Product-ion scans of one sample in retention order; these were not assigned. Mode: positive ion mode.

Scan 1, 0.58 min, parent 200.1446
peaks = [(51.0223, 55), (53.0374, 13), (54.0409, 43), (55.9352, 79), (56.0271, 15), (56.0486, 21), (56.9627, 79), (57.9323, 25), (60.9600, 32), (72.9354, 72), (75.0224, 100), (76.0303, 35), (90.0521, 44), (90.8936, 5), (98.0131, 30), (98.0409, 26), (99.9017, 15), (127.8732, 50)]

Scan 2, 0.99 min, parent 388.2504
peaks = [(53.0351, 56), (54.9839, 76), (55.0146, 94), (56.0462, 57), (65.0356, 92), (72.9387, 5), (82.9777, 18), (88.9689, 31), (89.0603, 84), (96.9930, 44), (98.9877, 76), (111.8951, 41), (112.8707, 68), (120.0409, 11), (121.0274, 63), (124.0054, 44), (161.0803, 29), (192.0786, 35), (260.0912, 37), (306.7546, 100)]

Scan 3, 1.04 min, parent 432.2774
peaks = [(82.0629, 52), (94.0645, 55), (96.0447, 70), (106.0589, 55), (130.0604, 61), (136.0274, 54), (147.0914, 92), (148.0951, 54), (159.0861, 100), (168.9365, 27), (201.0413, 23), (216.1148, 99), (243.1054, 76), (274.0272, 29), (281.1267, 78), (297.9937, 41)]

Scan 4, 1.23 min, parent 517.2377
peaks = [(55.0473, 23), (71.0506, 6), (72.0456, 32), (73.0230, 10), (81.0247, 12), (87.0334, 100), (89.0505, 17), (95.0777, 25), (97.0571, 9), (106.9969, 7), (110.0449, 39), (111.0331, 14), (126.9941, 12), (133.0415, 19), (135.0368, 22), (147.0685, 70), (152.0534, 13), (169.0631, 22), (183.0343, 14), (214.0734, 4), (249.9172, 23), (402.9980, 9)]

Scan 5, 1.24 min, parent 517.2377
peaks = [(57.0334, 35), (59.0471, 24), (67.0137, 38), (73.0256, 61), (77.0378, 53), (91.0724, 32), (95.0445, 60), (96.0750, 64), (99.0770, 100), (110.9699, 43), (136.0563, 34), (146.0322, 15), (175.0769, 29), (184.8271, 4), (189.0849, 51), (216.0285, 35), (272.8575, 34), (279.9906, 13), (289.9725, 32), (319.1520, 8)]

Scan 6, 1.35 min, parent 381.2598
peaks = [(55.0463, 8), (70.9679, 9), (73.0136, 19), (77.0266, 35), (79.0468, 21), (81.0302, 29), (84.9472, 37), (84.9611, 23), (88.0111, 100), (89.0111, 17), (92.0341, 51), (96.0329, 29), (98.0459, 32), (127.0358, 42), (134.0179, 13), (146.9331, 3), (152.0498, 25), (158.9884, 19), (160.8760, 20), (164.9762, 14), (168.8219, 15), (180.0588, 15), (181.0483, 19), (193.0525, 26), (225.0849, 15), (269.0618, 16)]

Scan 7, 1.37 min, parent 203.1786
peaks = [(49.9941, 11), (51.0022, 68), (52.0067, 4), (53.0162, 23), (55.0325, 23), (65.0123, 62), (65.0814, 5), (66.0164, 16), (67.0256, 10), (68.0291, 11), (77.0067, 100), (78.0127, 9), (79.0206, 4), (80.0239, 8), (91.0174, 68), (103.0131, 21), (104.0180, 4), (105.0251, 6), (115.0075, 35), (117.0195, 6), (126.9999, 10), (129.0207, 10), (130.0214, 3), (149.9860, 5), (151.9987, 9)]

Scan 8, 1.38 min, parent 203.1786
peaks = [(51.0022, 18), (53.0159, 39), (55.0304, 7), (65.0120, 30), (66.0195, 8), (67.0268, 23), (77.0067, 100), (78.0126, 18), (79.0199, 68), (91.0152, 61), (92.0237, 10), (102.0075, 8), (103.0111, 10), (104.0208, 5), (105.0279, 19), (115.0080, 33), (116.0117, 17), (117.0169, 13), (128.0072, 17), (129.0199, 11)]

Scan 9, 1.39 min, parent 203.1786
peaks = [(51.0011, 49), (53.0159, 35), (55.0311, 30), (61.9899, 11), (65.0126, 83), (67.0233, 16), (74.9924, 9), (77.0063, 100), (78.0165, 18), (79.0204, 20), (79.0306, 4), (91.0173, 57), (92.0169, 13), (103.0091, 22), (105.0279, 10), (115.0064, 34), (115.9485, 4), (116.0080, 14), (117.0203, 8), (119.0361, 7), (126.9966, 8), (128.0033, 22), (128.0144, 8), (173.9468, 11)]

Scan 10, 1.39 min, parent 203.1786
peaks = [(51.0019, 39), (53.0162, 26), (54.0201, 7), (55.0337, 13), (65.0120, 22), (66.0138, 5), (67.0261, 9), (68.9477, 8), (77.0071, 100), (78.0114, 25), (79.0217, 9), (91.0157, 38), (103.0134, 12), (115.0053, 38), (116.0118, 4), (117.0211, 4), (128.0081, 17), (142.0260, 8)]

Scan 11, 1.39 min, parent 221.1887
peaks = [(51.0016, 14), (53.0170, 13), (55.0325, 54), (65.0123, 28), (66.0214, 13), (67.0281, 28), (77.0068, 49), (78.0096, 17), (79.0224, 49), (80.0276, 41), (91.0180, 100), (93.0282, 12), (105.0208, 13), (115.0061, 5), (116.0118, 5), (117.0194, 6), (131.0279, 5)]

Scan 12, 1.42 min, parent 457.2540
peaks = [(54.9974, 12), (67.0289, 29), (78.9108, 35), (80.0264, 21), (91.0151, 57), (92.0178, 13), (93.0288, 100), (99.0027, 32), (105.0306, 4), (109.0352, 40), (120.0317, 97), (130.9966, 29), (141.0061, 41), (164.9962, 18), (195.9846, 14), (210.0077, 34), (226.9781, 35), (349.9775, 4)]

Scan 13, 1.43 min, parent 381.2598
peaks = [(71.0186, 36), (81.0351, 100), (93.1177, 6), (126.0736, 23), (126.9979, 37), (128.0063, 30), (129.0176, 21), (134.9297, 16), (146.0190, 20), (180.9911, 9)]

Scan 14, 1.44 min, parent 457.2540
peaks = [(52.9803, 16), (54.9951, 25), (55.0317, 62), (59.0239, 91), (66.9891, 35), (69.0070, 17), (70.0448, 24), (72.9982, 27), (81.0335, 41), (82.0027, 35), (82.0303, 44), (84.0462, 30), (94.0269, 32), (97.0582, 17), (105.0258, 100), (107.0031, 39), (109.0549, 27), (113.9840, 11), (117.0072, 21), (121.0139, 20), (126.9323, 32), (143.0231, 28), (145.0384, 21), (147.0495, 22), (165.0048, 38), (183.9671, 55), (210.0447, 35), (223.0026, 12), (226.9647, 9), (249.9880, 61), (339.0191, 18), (341.9704, 28), (368.0988, 22)]

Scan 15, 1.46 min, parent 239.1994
peaks = [(55.0270, 11), (55.0631, 24), (65.0510, 5), (67.0695, 19), (77.0517, 100), (78.0607, 12), (81.0494, 12), (91.0730, 28), (102.0692, 11), (105.0884, 11)]

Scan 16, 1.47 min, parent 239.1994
peaks = [(53.0471, 7), (55.0271, 25), (55.0656, 54), (65.0489, 100), (69.0816, 20), (74.0121, 19), (77.0550, 62), (108.0717, 29), (109.0803, 14), (127.0772, 8), (135.0400, 16), (139.0740, 31), (150.0778, 9)]

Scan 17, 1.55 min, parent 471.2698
peaks = [(57.0309, 100), (71.1037, 13), (77.0404, 15), (79.0540, 22), (93.0675, 26), (94.0613, 19), (96.0792, 15), (119.0820, 20), (120.0756, 30), (131.0859, 4), (143.0421, 22), (146.0286, 34), (152.0860, 8), (157.1067, 22), (206.1079, 7), (209.1021, 16), (223.0939, 35), (289.1525, 30)]

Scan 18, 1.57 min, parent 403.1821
peaks = [(54.9933, 49), (55.0310, 100), (57.0101, 72), (67.0257, 77), (69.0040, 28), (69.0416, 27), (74.0292, 24), (77.0076, 84), (81.0001, 25), (84.0088, 23), (91.0157, 46), (92.0169, 40), (93.0347, 77), (94.0285, 19), (95.0124, 20), (104.9897, 31), (105.0297, 33), (107.0260, 24), (111.9344, 30), (119.0397, 49), (128.0027, 21), (130.9591, 52), (131.0275, 37), (132.0227, 30), (141.0160, 18), (145.8173, 18), (153.0095, 35), (159.0133, 23), (161.9467, 19), (163.0152, 22), (165.0005, 31), (179.0045, 25), (180.9877, 32), (188.9888, 29), (214.9904, 39), (287.2302, 29)]

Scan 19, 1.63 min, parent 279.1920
peaks = [(54.9924, 14), (77.0047, 100), (151.9991, 6), (163.9900, 29), (178.9800, 5)]

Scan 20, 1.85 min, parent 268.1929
peaks = [(51.0226, 8), (53.0384, 4), (65.0381, 22), (66.0461, 17), (77.0372, 38), (78.0335, 4), (79.0516, 5), (80.0485, 14), (90.0441, 7), (91.0396, 10), (91.0547, 36), (92.0482, 5), (92.0574, 6), (93.0561, 10), (103.0538, 7), (106.0630, 14), (107.0596, 16), (115.0563, 7), (117.0558, 25), (118.0634, 84), (119.0702, 4), (127.0527, 13), (128.0595, 23), (129.0674, 9), (139.0504, 4), (140.0534, 12), (143.0709, 5), (153.0658, 4), (154.0608, 16), (156.0797, 4), (166.0632, 18), (167.0711, 100), (168.0796, 65), (169.0825, 11), (182.0929, 9), (183.0924, 12)]

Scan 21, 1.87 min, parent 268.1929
peaks = [(51.0181, 6), (65.0317, 16), (66.0262, 6), (66.0379, 8), (77.0293, 47), (78.0326, 7), (79.0411, 5), (80.0404, 23), (91.0425, 41), (92.0378, 8), (93.0449, 8), (102.0271, 3), (106.0517, 16), (107.0484, 7), (117.0433, 14), (118.0518, 59), (119.0537, 5), (126.0271, 6), (128.0452, 28), (129.0562, 8), (130.0472, 4), (139.0376, 14), (140.0420, 8), (141.0481, 5), (142.0499, 5), (143.0522, 4), (154.0478, 7), (156.0655, 5), (166.0452, 26), (167.0538, 100), (168.0603, 67), (169.0656, 20), (179.0386, 6), (182.0755, 5), (183.0735, 12), (196.0652, 4)]

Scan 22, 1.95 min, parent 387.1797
peaks = [(51.0166, 4), (77.0302, 44), (78.0320, 4), (79.0456, 36), (91.0421, 7), (103.0422, 19), (105.0576, 100), (106.0606, 8)]

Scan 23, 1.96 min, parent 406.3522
peaks = [(57.0630, 56), (58.0583, 12), (68.0438, 7), (70.0574, 100), (71.0620, 7), (79.0437, 7), (84.0708, 13), (88.0635, 8), (97.0810, 6), (102.0802, 6), (110.9610, 5), (167.0487, 4), (275.0788, 5)]

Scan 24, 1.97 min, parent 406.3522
peaks = [(55.0471, 5), (56.0425, 15), (57.0629, 73), (58.0582, 10), (58.0663, 8), (68.0388, 12), (69.0680, 4), (70.0564, 100), (71.0580, 11), (72.0741, 5), (74.0502, 3), (88.0645, 5), (89.0505, 7), (94.9704, 5), (98.0813, 5), (102.0796, 17), (135.0293, 3), (190.0497, 6), (205.0601, 3), (312.9837, 13)]

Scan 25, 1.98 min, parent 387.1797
peaks = [(51.0148, 3), (77.0293, 29), (79.0448, 47), (88.0125, 5), (91.0437, 5), (103.0416, 31), (105.0579, 100), (106.0587, 10)]

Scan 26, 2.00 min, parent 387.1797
peaks = [(65.0318, 4), (77.0303, 46), (79.0460, 42), (91.0435, 6), (103.0432, 14), (105.0583, 100), (106.0606, 5)]

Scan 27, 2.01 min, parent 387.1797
peaks = [(51.0163, 6), (77.0301, 42), (78.0321, 3), (79.0460, 40), (91.0440, 8), (103.0419, 19), (105.0583, 100), (106.0610, 9)]

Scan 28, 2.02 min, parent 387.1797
peaks = [(77.0299, 35), (79.0450, 35), (91.0439, 4), (103.0415, 15), (105.0577, 100), (106.0609, 11)]

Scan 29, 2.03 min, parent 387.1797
peaks = [(51.0162, 3), (77.0293, 31), (79.0448, 42), (91.0449, 7), (103.0417, 20), (105.0580, 100), (106.0600, 5)]

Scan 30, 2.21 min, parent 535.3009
peaks = [(83.0471, 27), (115.0518, 3), (116.1426, 25), (131.0636, 100), (132.0769, 8), (160.0745, 30), (197.1042, 43), (206.1078, 23), (211.1124, 41), (232.1307, 48), (240.1030, 7), (255.1250, 71), (276.1801, 7), (312.1398, 7), (357.1079, 31), (427.3159, 13)]

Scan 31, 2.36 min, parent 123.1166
peaks = [(51.0009, 100), (52.0084, 12), (53.0183, 6), (77.0058, 17)]

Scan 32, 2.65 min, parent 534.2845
peaks = [(51.0229, 3), (55.0527, 13), (57.0308, 5), (69.0310, 18), (77.0374, 10), (79.0532, 8), (83.0122, 6), (83.0479, 15), (85.0270, 8), (91.0556, 9), (93.0673, 10), (105.0689, 100), (106.0738, 11), (107.0741, 4), (108.0808, 3), (121.0659, 6), (130.0714, 4), (137.0585, 5)]

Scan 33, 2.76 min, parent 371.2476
peaks = [(117.0545, 7), (142.0684, 4), (144.0757, 5), (156.0825, 5), (157.0867, 16), (158.0959, 14), (168.0772, 5), (177.7836, 4), (182.0938, 13), (183.0958, 5), (184.1106, 16), (185.1136, 4), (199.1295, 5), (311.1551, 3), (323.1569, 3), (324.1592, 4), (325.1707, 12), (328.1791, 4), (338.1758, 3), (339.1839, 100), (340.1870, 26), (341.1904, 7)]

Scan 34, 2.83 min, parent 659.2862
peaks = [(57.0671, 50), (67.0538, 24), (74.0983, 52), (83.0092, 33), (88.0197, 47), (105.0712, 31), (123.0793, 32), (137.1318, 32), (166.0332, 39), (174.1312, 40), (199.1168, 10), (199.9497, 21), (214.1591, 64), (236.0238, 36), (288.2605, 26), (295.2127, 7), (327.0713, 100), (337.0124, 24), (352.2731, 3), (361.0655, 10), (395.1049, 28), (400.1508, 28), (442.2762, 17), (482.2555, 13), (569.2568, 22)]

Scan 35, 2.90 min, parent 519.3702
peaks = [(57.0697, 100), (77.0381, 11), (91.0546, 4), (92.0554, 4), (95.0482, 7), (105.0678, 4), (156.0184, 22), (174.0310, 7), (250.0600, 53), (251.0616, 7)]

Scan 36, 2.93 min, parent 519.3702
peaks = [(55.0508, 3), (57.0692, 100), (58.0722, 9), (77.0377, 10), (91.0528, 6), (104.0614, 8), (134.1004, 4), (147.1129, 7), (156.0189, 20), (174.0304, 10), (177.0298, 4), (212.0791, 5), (233.0328, 3), (235.1194, 3), (250.0613, 54), (251.0598, 9)]

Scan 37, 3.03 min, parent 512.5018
peaks = [(55.0652, 14), (57.0797, 100), (58.0750, 8), (67.0649, 8), (69.0825, 11), (70.0788, 11), (71.0981, 29), (73.0393, 11), (81.0823, 5), (85.1142, 5), (88.0550, 5), (88.0914, 16), (95.1026, 9), (102.1093, 4), (109.0921, 4), (132.1119, 3), (141.0911, 3), (284.3156, 4)]

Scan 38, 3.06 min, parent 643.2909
peaks = [(70.0750, 100), (77.0503, 14), (84.0660, 16), (88.0858, 32), (119.0666, 5), (123.1382, 15), (129.0840, 59), (158.1148, 32), (174.0546, 13), (174.1551, 71), (185.1578, 16), (210.1288, 14), (221.1148, 53), (266.1251, 36), (278.2299, 9), (287.2042, 20), (315.1295, 30), (322.3641, 29), (331.1707, 36), (366.2566, 42), (429.3066, 37), (478.3501, 16), (478.3877, 27), (482.3135, 30), (491.5079, 22), (539.3734, 31)]

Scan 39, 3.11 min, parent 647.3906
peaks = [(57.0688, 81), (69.0382, 22), (73.0304, 48), (83.0834, 22), (86.0300, 6), (93.0657, 16), (99.0364, 14), (105.0651, 100), (115.0623, 32), (121.0662, 21), (132.0774, 68), (164.0739, 32), (277.2142, 4), (534.2339, 28), (628.0208, 43), (633.3779, 12)]

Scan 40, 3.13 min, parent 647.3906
peaks = [(69.0668, 36), (71.0464, 13), (92.0577, 37), (93.0690, 25), (105.0712, 37), (106.0732, 65), (117.0680, 100), (119.0731, 35), (121.0697, 6), (134.0941, 28), (143.0811, 22), (149.0250, 33), (155.0731, 51), (161.1374, 21), (169.0814, 54), (174.1267, 23), (201.1446, 36), (258.2104, 15), (305.1532, 27), (308.7859, 4), (346.6808, 40), (469.2760, 26)]

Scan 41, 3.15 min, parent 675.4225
peaks = [(55.0520, 26), (57.0305, 23), (69.0332, 59), (81.0336, 26), (81.0675, 31), (86.0292, 24), (87.0429, 32), (91.0554, 22), (107.0832, 15), (119.0846, 75), (120.0788, 16), (134.0945, 8), (146.0955, 24), (157.0553, 13), (166.0685, 21), (174.1303, 100), (273.1260, 27), (391.1416, 22), (438.1983, 14), (460.1485, 23), (488.2980, 7)]

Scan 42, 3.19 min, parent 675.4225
peaks = [(57.0327, 39), (69.0324, 14), (85.0249, 19), (91.0505, 65), (103.0537, 38), (105.0712, 18), (106.0731, 38), (111.0429, 56), (122.0622, 5), (132.0795, 26), (134.0934, 25), (174.1228, 100), (175.1281, 74), (206.1575, 20), (223.1039, 18), (265.0941, 22), (315.1756, 40), (329.1864, 12), (355.2025, 15), (372.1606, 33), (404.1725, 10), (411.2660, 11), (436.2902, 17), (494.2719, 10), (515.3185, 3), (529.3290, 38)]

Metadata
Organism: Antarctic bacteria
MS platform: Agilent QTOF
Treatment: lipopolysaccharide (LPS)
Medium: ISP4
Study: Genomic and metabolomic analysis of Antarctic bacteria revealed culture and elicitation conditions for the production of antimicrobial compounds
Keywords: Metabolome, Antarctic, Bacteria
